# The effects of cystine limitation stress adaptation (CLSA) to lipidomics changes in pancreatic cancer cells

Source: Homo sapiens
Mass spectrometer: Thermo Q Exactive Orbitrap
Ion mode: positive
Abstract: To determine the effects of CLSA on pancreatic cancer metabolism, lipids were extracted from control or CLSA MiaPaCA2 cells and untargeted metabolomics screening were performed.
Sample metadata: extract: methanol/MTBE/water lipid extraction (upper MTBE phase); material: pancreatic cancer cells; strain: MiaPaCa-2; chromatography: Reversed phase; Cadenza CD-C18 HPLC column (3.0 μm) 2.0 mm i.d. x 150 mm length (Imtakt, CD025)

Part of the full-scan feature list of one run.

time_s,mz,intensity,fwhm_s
1464,314.1961,6.4e5,16
1464,360.2018,6.0e5,28
1464,272.1494,5.9e5,42
1464,448.2547,5.1e5,45
1464,146.1540,3.2e5,105
1467,800.6527,3.1e6,18
1467,537.5239,2.8e6,12
1467,577.5167,2.3e6,12
1467,613.5885,8.3e5,12
1467,327.0081,8.2e5,137
1467,1195.1131,7.3e5,15
1467,230.1752,6.4e5,35
1467,316.1757,6.4e5,35
1467,272.1857,5.7e5,60
1467,324.2018,5.1e5,18
1467,692.6184,5.0e5,15
1470,608.5980,3.6e6,12
1470,814.6321,3.0e6,12
1470,709.7180,1.6e6,12
1470,508.3122,6.2e5,72
1470,358.2226,6.0e5,58
1470,374.2175,5.7e5,68
1470,1201.0733,5.5e5,12
1470,244.1545,5.5e5,90
1470,458.3115,4.9e5,44
1470,187.0966,4.3e5,55
1470,255.1592,3.7e5,62
1470,410.2388,3.7e5,61
1472,852.6840,5.4e6,15
1472,682.6350,4.2e6,15
1472,696.6503,3.8e6,15
1472,710.6662,3.3e6,15
1472,645.5429,1.8e6,15
1472,348.2381,1.7e6,160
1472,812.6975,1.2e6,12
1472,400.2695,9.9e5,74
1472,903.6665,6.9e5,12
1472,849.6855,6.4e5,15
1472,430.2803,5.5e5,120
1472,432.2595,5.4e5,18
